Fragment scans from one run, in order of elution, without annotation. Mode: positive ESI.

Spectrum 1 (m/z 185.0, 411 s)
TOP [70-100%]: [169.1]
HIGH [30-70%]: [98.0 101.9 118.9 126.0 131.0 134.0 135.5 139.7 141.0 143.0 150.5 166.1 175.0]

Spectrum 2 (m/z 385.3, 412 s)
TOP [70-100%]: [385.3]
HIGH [30-70%]: [346.9 382.9]
MID [10-30%]: [242.1 243.9 262.9 266.9 279.2 336.9 342.9 364.9 377.5 382.9 385.3]

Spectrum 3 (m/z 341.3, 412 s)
TOP [70-100%]: [341.3]
HIGH [30-70%]: [165.1 222.5 251.1 277.9 279.2 280.0 280.9 290.7 306.9 307.9 312.9 317.9 330.4]

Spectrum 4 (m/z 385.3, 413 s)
TOP [70-100%]: [385.3]
MID [10-30%]: [166.3 238.0 247.1 248.9 279.5 295.2 320.9 323.4 327.2 344.9 351.4 364.9 364.9]

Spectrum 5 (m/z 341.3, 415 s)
TOP [70-100%]: [341.3]
HIGH [30-70%]: [311.9]
MID [10-30%]: [165.1 198.0 219.6 281.9 288.9 301.4 304.3 306.7 306.9 325.9 329.9 337.0]

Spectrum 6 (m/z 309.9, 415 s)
TOP [70-100%]: [269.9 276.9]
HIGH [30-70%]: [105.0 209.9 240.4 248.9 253.9 258.9 259.9 261.9 270.9 299.9 304.9 307.2]

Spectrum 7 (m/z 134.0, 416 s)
TOP [70-100%]: [134.0]
HIGH [30-70%]: [116.9 133.9 134.1]
MID [10-30%]: [118.0]

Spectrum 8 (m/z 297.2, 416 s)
TOP [70-100%]: [297.2]
HIGH [30-70%]: [257.2 268.3 269.4]
MID [10-30%]: [223.9 230.9 236.9 241.0 256.0 274.4 274.9 277.9 283.1 292.6]

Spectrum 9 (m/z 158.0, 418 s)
TOP [70-100%]: [107.0 125.0 134.0 143.0]
HIGH [30-70%]: [102.0 107.0 116.0 117.0 123.0 125.0 136.9 143.0 144.0 146.6]

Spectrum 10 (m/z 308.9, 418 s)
TOP [70-100%]: [309.1]
HIGH [30-70%]: [106.2 169.9 181.0 220.9 227.1 253.4 266.4 269.4 270.1 274.9 279.9 286.1 309.2]

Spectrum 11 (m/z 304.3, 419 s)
TOP [70-100%]: [263.9 304.3]
HIGH [30-70%]: [122.1 221.9 224.9 232.9 253.4 264.4 265.9 279.0 284.9 291.9 291.9 295.9]

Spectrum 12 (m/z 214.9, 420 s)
TOP [70-100%]: [191.9 192.4 201.4]
HIGH [30-70%]: [149.6 165.9 166.9 173.9 175.0 190.4 196.5 199.0 201.9 209.4 213.1]

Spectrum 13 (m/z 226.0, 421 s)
TOP [70-100%]: [120.2 157.0 167.0 175.0 185.0 191.9]
HIGH [30-70%]: [160.4 164.9 173.9 187.1 198.0 199.5 201.9 211.0]

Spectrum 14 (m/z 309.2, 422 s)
TOP [70-100%]: [307.2 309.2]
HIGH [30-70%]: [146.0 213.4 225.9 274.9 290.9 293.9 294.9 309.4]
MID [10-30%]: [258.3 268.9 270.9 273.1]

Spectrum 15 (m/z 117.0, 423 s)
TOP [70-100%]: [100.0 113.7]

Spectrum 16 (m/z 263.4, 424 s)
TOP [70-100%]: [134.9 244.9 261.1]
HIGH [30-70%]: [105.6 147.0 171.0 174.0 180.9 197.4 212.4 217.9 220.9 235.0 261.2]

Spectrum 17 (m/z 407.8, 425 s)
TOP [70-100%]: [398.9]
HIGH [30-70%]: [210.1 327.9 348.9 358.9 360.3 362.9 368.9 369.9 372.9 380.9 383.1 390.9 399.2]

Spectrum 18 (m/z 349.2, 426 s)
TOP [70-100%]: [302.9 349.2]
HIGH [30-70%]: [159.1 197.0 270.9 289.9 295.6 301.9 320.9 320.9 322.4 327.9 331.4 335.5]

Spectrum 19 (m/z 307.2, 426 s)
TOP [70-100%]: [267.9 307.2]
HIGH [30-70%]: [101.6 232.2 254.9 260.9 264.4 269.9 275.9 282.4 283.9 287.2 304.9 307.4]

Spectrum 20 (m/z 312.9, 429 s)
TOP [70-100%]: [258.9 294.9]
HIGH [30-70%]: [132.5 188.9 207.9 212.1 251.4 252.9 260.0 261.4 276.9 277.9 283.6 286.9]

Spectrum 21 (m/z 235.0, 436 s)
TOP [70-100%]: [234.9]
HIGH [30-70%]: [100.5 118.6 175.4 185.9 187.9 193.6 195.9 203.0 203.4 203.5 205.6 209.1 232.9]

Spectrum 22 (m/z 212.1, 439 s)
TOP [70-100%]: [185.0]
HIGH [30-70%]: [98.0 107.5 119.8 143.0 176.0 183.0 186.9 189.5 191.9 193.9 194.9 196.5 207.1]

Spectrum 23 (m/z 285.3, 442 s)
TOP [70-100%]: [260.9 267.1 270.4]
HIGH [30-70%]: [106.7 199.0 218.9 231.4 232.9 242.9 244.9 245.4 251.9 255.9 262.0]

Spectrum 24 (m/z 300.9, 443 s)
TOP [70-100%]: [194.9 248.9]
HIGH [30-70%]: [158.6 225.4 231.9 251.9 265.6 269.9 271.0 278.4 281.9 288.4 299.3 301.2]

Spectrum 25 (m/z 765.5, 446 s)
TOP [70-100%]: [622.7 706.2]
HIGH [30-70%]: [414.8 460.1 538.5 616.8 626.1 650.7 662.3 687.7 690.2 693.7 763.3 765.5]

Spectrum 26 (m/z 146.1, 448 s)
TOP [70-100%]: [146.1]
HIGH [30-70%]: [100.1 104.0 112.4 115.0 122.0 124.0 130.0 143.0 146.2]
MID [10-30%]: [115.8 122.0 125.8 132.0]

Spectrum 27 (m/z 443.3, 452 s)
TOP [70-100%]: [415.8 443.3]
HIGH [30-70%]: [238.2 271.9 272.9 340.9 350.9 360.4 366.9 381.2 402.3 419.8 422.0 440.3]

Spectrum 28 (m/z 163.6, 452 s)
TOP [70-100%]: [134.0]
MID [10-30%]: [121.0 144.0 147.1 162.0]
LOW [0-10%]: [130.3]

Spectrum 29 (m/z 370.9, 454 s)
TOP [70-100%]: [139.0 327.9 333.5]
HIGH [30-70%]: [309.1 318.1 318.9 325.5 332.4 338.9 340.5 350.9 354.9 364.0 371.2]

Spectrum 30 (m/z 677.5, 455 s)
TOP [70-100%]: [677.4]
HIGH [30-70%]: [445.3 484.8 553.5 558.3 565.8 579.7 581.7 583.2 594.2 600.7 610.8 617.4]
MID [10-30%]: [492.8]

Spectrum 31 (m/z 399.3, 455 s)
TOP [70-100%]: [399.3]
HIGH [30-70%]: [131.1 212.9 274.9 299.2 305.9 321.8 327.9 330.9 333.9 338.0 344.9 352.9 365.0]

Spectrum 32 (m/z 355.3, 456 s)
TOP [70-100%]: [355.3]
HIGH [30-70%]: [220.9 270.1 294.6 307.9 327.5 329.4 331.4 332.0]
MID [10-30%]: [181.9 189.2 259.0 294.9 326.7]

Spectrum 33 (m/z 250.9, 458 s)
TOP [70-100%]: [199.4 234.9]
HIGH [30-70%]: [167.9 194.9 198.9 198.9 206.4 218.9 224.2 227.9 229.1 239.0 241.9 248.9]

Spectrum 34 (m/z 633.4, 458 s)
TOP [70-100%]: [633.4]
HIGH [30-70%]: [471.0 484.8 489.8 524.3 547.0 549.1 562.1 565.8 631.3]
MID [10-30%]: [340.0 375.3 386.9 533.8]

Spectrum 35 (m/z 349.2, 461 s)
TOP [70-100%]: [349.2]
MID [10-30%]: [245.9 267.2 277.9 292.4 302.9 311.9 327.2 332.4]
LOW [0-10%]: [267.8 280.7 285.2 286.2 303.9]

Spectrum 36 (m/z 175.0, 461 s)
TOP [70-100%]: [175.0]
HIGH [30-70%]: [116.0 134.1 138.9 141.5 143.0 149.5 156.0 157.0 158.0 158.0 159.1 165.0 173.1]

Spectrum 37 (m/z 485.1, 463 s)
TOP [70-100%]: [485.1]
HIGH [30-70%]: [383.2 446.2]
MID [10-30%]: [239.1 292.9 362.3 375.4 399.4 420.0 428.9 429.8 440.9 447.9 463.3]

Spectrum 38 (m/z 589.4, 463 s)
TOP [70-100%]: [589.4]
MID [10-30%]: [147.1 212.6 233.1 342.9 363.2 382.9 446.3 447.9 474.8 518.3 537.9 567.8 573.2]

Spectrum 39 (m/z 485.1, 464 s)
TOP [70-100%]: [485.1]
MID [10-30%]: [155.0 271.9 283.9 288.9 339.9 387.9 419.2 425.5 428.9 429.3 450.6 455.3 470.3]

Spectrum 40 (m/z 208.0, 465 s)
TOP [70-100%]: [185.0]
HIGH [30-70%]: [149.0 162.1 165.0 167.0 170.5 171.0 174.0 176.0 191.0 191.9 194.0 194.9 206.2]

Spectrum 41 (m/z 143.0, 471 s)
TOP [70-100%]: [116.0 122.0]
HIGH [30-70%]: [101.9 104.0 132.0]

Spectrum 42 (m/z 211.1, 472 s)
TOP [70-100%]: [109.0 126.0 157.9 167.0 171.0 185.0 187.0 187.1 196.5 199.1]
HIGH [30-70%]: [165.9 176.0 193.2 209.2]

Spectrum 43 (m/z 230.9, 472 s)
TOP [70-100%]: [145.0 163.0 200.9 211.1 217.0 230.9]
HIGH [30-70%]: [127.0 138.5 162.8 171.6 191.9 195.6 200.9 203.9]

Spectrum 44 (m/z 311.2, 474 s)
TOP [70-100%]: [311.2]
HIGH [30-70%]: [293.2]
MID [10-30%]: [126.4 212.9 215.6 215.9 268.9 273.4 274.2 276.9 289.2 291.9 303.0 311.2]

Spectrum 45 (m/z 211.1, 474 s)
TOP [70-100%]: [176.0]
HIGH [30-70%]: [127.0 144.0 155.0 159.9 165.1 165.6 174.1 174.6 178.6 179.1 185.9 196.1 202.1]

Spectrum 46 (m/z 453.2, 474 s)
TOP [70-100%]: [451.2]
HIGH [30-70%]: [311.2 369.5 377.3 384.2 386.3 409.6 416.7 423.1 423.3 432.9 441.2 450.7 453.2]

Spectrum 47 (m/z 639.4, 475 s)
TOP [70-100%]: [403.2]
HIGH [30-70%]: [217.0 235.0 300.2 303.2 323.1 385.2 386.2 526.4 526.8 581.6 622.9 637.4 639.4]

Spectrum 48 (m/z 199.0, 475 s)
TOP [70-100%]: [157.0]
HIGH [30-70%]: [139.0 139.0 159.0 159.9 160.0 167.0 169.1 175.0 180.0 199.1 199.1]
MID [10-30%]: [127.0 138.9]

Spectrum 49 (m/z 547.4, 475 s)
TOP [70-100%]: [311.2]
HIGH [30-70%]: [293.2 329.2 547.4]
MID [10-30%]: [294.2 312.2]
LOW [0-10%]: [237.2 330.2 331.2 408.1]

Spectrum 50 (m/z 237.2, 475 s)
TOP [70-100%]: [237.2]
HIGH [30-70%]: [219.2]
MID [10-30%]: [107.1 109.1 111.3 121.1 123.1 135.1 164.6 203.5 214.1 214.1 216.9 231.1]

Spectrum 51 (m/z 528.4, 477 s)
TOP [70-100%]: [311.2]
HIGH [30-70%]: [237.2 293.2 329.2 330.2]
MID [10-30%]: [180.9 218.6 227.1 264.2 309.7 331.2 401.8 448.1 463.3]

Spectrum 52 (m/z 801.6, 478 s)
TOP [70-100%]: [311.2 547.4]
HIGH [30-70%]: [293.2 329.2 548.4]
MID [10-30%]: [312.2 549.4 551.4]
LOW [0-10%]: [269.1 294.2 330.2 420.3 532.4 548.3]

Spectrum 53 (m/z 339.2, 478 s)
TOP [70-100%]: [311.2]
HIGH [30-70%]: [293.2 312.2 329.2]
MID [10-30%]: [278.2 278.6 281.9 294.9 297.9 298.9 305.9 313.2 321.0 330.2]

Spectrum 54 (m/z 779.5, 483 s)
TOP [70-100%]: [779.5]
HIGH [30-70%]: [485.2]
MID [10-30%]: [421.8 461.3 473.3 588.8 665.7 680.7 686.8 709.7 712.7 721.8 724.4 779.6]

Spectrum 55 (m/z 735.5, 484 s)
TOP [70-100%]: [735.5]
HIGH [30-70%]: [581.7 647.0]
MID [10-30%]: [189.1 282.2 328.0 533.1 553.8 573.8 601.8 622.7 675.7 711.7 735.5]

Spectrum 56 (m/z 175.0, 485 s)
TOP [70-100%]: [157.0 175.0]
HIGH [30-70%]: [108.5 130.1 134.0 135.1 138.9 139.0 150.0 159.0 163.4 175.1]
LOW [0-10%]: [154.9]

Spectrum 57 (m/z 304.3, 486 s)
TOP [70-100%]: [304.3]
HIGH [30-70%]: [215.1 220.1 222.4 227.9 244.1 254.1 255.4 269.9 270.4 275.0 276.9 290.9 294.7]

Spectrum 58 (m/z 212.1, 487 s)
TOP [70-100%]: [126.0]
HIGH [30-70%]: [101.5 148.9 161.6 167.0 168.0 168.4 177.0 188.9 191.0 192.0 194.0 194.1 201.0]

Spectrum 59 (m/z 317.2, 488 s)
TOP [70-100%]: [110.0 273.9]
HIGH [30-70%]: [141.1 161.1 240.4 240.9 242.9 253.9 270.9 283.6 290.9 298.9 299.2 303.9]

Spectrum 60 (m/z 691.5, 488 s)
TOP [70-100%]: [691.5]
HIGH [30-70%]: [476.8 615.2 649.1 691.5]
MID [10-30%]: [478.8 512.8 602.7 614.7 621.3 624.3 627.8 630.8 689.3]

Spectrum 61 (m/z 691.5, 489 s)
TOP [70-100%]: [691.5]
MID [10-30%]: [530.8 552.5 561.7 571.7 588.8 596.8 600.8 616.3 627.9 634.2 642.7 673.7 689.2]

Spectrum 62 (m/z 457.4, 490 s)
TOP [70-100%]: [457.3]
HIGH [30-70%]: [268.4 306.8 351.9 369.9 370.9 394.8 395.8 412.0 415.2 420.3]
MID [10-30%]: [242.9 350.9 370.6]

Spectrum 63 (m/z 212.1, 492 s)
TOP [70-100%]: [212.1]
HIGH [30-70%]: [141.1 143.0 153.0 161.4 162.0 164.9 166.5 171.0 173.0 173.9 185.0 194.9 196.1]

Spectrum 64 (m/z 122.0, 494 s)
TOP [70-100%]: [122.1]
HIGH [30-70%]: [107.1]
MID [10-30%]: [104.0 106.1 109.6 116.3 122.1]

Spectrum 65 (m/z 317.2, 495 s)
TOP [70-100%]: [262.1 276.9 293.9 317.2]
HIGH [30-70%]: [165.0 232.9 242.4 249.9 250.1 267.9 282.4 283.9 299.1 304.6]

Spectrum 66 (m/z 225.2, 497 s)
TOP [70-100%]: [221.6]
HIGH [30-70%]: [138.0 165.9 175.0 189.6 191.9 192.6 194.1 198.1 199.1 201.0 202.0 203.6 212.4]

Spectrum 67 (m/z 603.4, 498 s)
TOP [70-100%]: [603.4]
HIGH [30-70%]: [543.9 559.3]
MID [10-30%]: [302.9 318.0 388.9 411.3 432.9 462.8 490.9 507.8 509.2 564.8 599.5]

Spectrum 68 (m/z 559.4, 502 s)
TOP [70-100%]: [559.4]
MID [10-30%]: [233.1 245.1 289.0 348.9 356.9 391.8 435.9 450.3 491.9 493.2 533.3 557.3 557.4]

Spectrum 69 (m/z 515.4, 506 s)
TOP [70-100%]: [515.3]
HIGH [30-70%]: [151.1 300.8 358.8 386.3 392.3 449.7 464.1]
MID [10-30%]: [327.0 405.3 444.9 445.3 452.8 452.8]

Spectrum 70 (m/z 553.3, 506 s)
TOP [70-100%]: [553.2]
HIGH [30-70%]: [175.0 251.0 299.0 476.8 553.2]
MID [10-30%]: [249.9 255.2 419.2 461.8 482.8 482.8 502.4 529.8]

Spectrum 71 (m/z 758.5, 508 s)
TOP [70-100%]: [289.2 599.5 743.5 758.5]
HIGH [30-70%]: [290.2 345.2 563.2 586.9 600.5 617.5 662.7 740.5 741.5 741.6]

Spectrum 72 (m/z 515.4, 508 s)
TOP [70-100%]: [515.4]
MID [10-30%]: [201.0 242.4 289.2 392.8 420.8 432.8 454.9 465.8 467.3 469.0 474.2 478.2 513.3]

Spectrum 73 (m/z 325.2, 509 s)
TOP [70-100%]: [290.9]
HIGH [30-70%]: [229.0 246.9 271.9 272.6 279.9 284.1 299.7 299.9 300.0 308.9 313.9 323.2 325.2]

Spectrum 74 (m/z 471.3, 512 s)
TOP [70-100%]: [471.3]
HIGH [30-70%]: [214.9 277.1 405.2 428.2 428.9 430.0 446.8 463.2 469.4]
MID [10-30%]: [251.1 459.1 468.8 469.7]

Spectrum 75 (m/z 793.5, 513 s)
TOP [70-100%]: [793.5]
HIGH [30-70%]: [640.7 724.8 752.7 754.6]
MID [10-30%]: [339.9 404.2 440.2 537.5 599.7 618.5 692.8 697.7 791.5]

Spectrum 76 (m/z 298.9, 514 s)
TOP [70-100%]: [214.9 232.9]
HIGH [30-70%]: [115.2 158.9 213.9 242.5 245.9 251.9 257.3 263.4 268.0 272.9 297.2 297.2]

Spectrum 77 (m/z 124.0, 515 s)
TOP [70-100%]: [107.1 122.1]
HIGH [30-70%]: [107.1 111.8 112.6]

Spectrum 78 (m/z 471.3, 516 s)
TOP [70-100%]: [471.3]
MID [10-30%]: [217.1 233.2 305.2 346.9 359.8 376.9 404.9 409.2 426.2 428.2 432.8 438.3 444.8]

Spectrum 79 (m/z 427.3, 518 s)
TOP [70-100%]: [427.3]
HIGH [30-70%]: [95.1 139.9 321.6 330.1 330.4 344.9 355.9 365.2 366.2 366.9 375.2 380.9 413.4]

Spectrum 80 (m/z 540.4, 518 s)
TOP [70-100%]: [540.4]
HIGH [30-70%]: [119.0 280.9 346.1 370.9 396.0 410.8 442.8 458.8 464.9 488.8 499.0 507.5 510.0]

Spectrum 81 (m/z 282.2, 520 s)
TOP [70-100%]: [282.2]
HIGH [30-70%]: [260.9]
MID [10-30%]: [97.1 150.3 170.9 197.0 198.9 204.9 206.9 238.1 243.0 250.6 269.9 282.3]

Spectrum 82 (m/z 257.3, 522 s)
TOP [70-100%]: [257.2]
HIGH [30-70%]: [95.1 163.2 175.9 186.9 198.9 207.1 211.1 218.2 228.0 232.9 234.9 237.2 250.9]

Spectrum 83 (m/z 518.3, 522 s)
TOP [70-100%]: [518.3]
HIGH [30-70%]: [344.9 378.3 414.3 424.8 439.1 454.8 471.2 479.8 485.8 498.5 510.0 515.3 516.4]

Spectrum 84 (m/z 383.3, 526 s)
TOP [70-100%]: [383.3]
HIGH [30-70%]: [144.0 153.1 250.9 272.9 304.0 312.9 314.2 342.5 352.9 359.3 359.9 382.9 383.2]

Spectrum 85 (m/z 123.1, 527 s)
TOP [70-100%]: [106.1 107.1]
HIGH [30-70%]: [104.0 120.1 121.1 121.3 123.1]
MID [10-30%]: [106.2 107.7]

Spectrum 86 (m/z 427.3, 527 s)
TOP [70-100%]: [359.9 427.3]
HIGH [30-70%]: [184.5 186.9 220.9 296.2 332.2 350.9 362.9 369.2 378.9 394.5 396.9 427.4]

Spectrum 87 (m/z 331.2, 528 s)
TOP [70-100%]: [295.2 304.9]
HIGH [30-70%]: [193.9 213.0 239.2 270.7 293.1 295.8 299.9 303.3 308.2 313.1 313.2 322.2]

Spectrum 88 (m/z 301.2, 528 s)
TOP [70-100%]: [301.2]
HIGH [30-70%]: [202.9 257.2 258.3 276.2 301.2]
MID [10-30%]: [124.4 239.2 240.3 259.3 272.1 276.1 276.3 278.4]

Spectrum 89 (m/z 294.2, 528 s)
TOP [70-100%]: [219.6 253.1 262.4 263.4 271.7 272.1 285.2 292.2]
HIGH [30-70%]: [209.0 227.1 239.2 257.2 263.1 294.2]

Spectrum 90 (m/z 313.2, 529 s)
TOP [70-100%]: [313.2]
HIGH [30-70%]: [248.4 256.6 262.0 295.2]
MID [10-30%]: [169.8 217.1 232.9 267.2 270.9 272.1 281.1 288.6 296.9]

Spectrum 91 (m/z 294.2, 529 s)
TOP [70-100%]: [169.0 214.9 257.2 272.1 272.6 272.9 281.1 294.2]
HIGH [30-70%]: [153.1 191.9 226.9 227.9 263.1 274.9]

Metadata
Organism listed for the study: Montastraea annularis
Acquired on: maXis
Method: maXis
Data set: M annularis microbial community isolates
MassIVE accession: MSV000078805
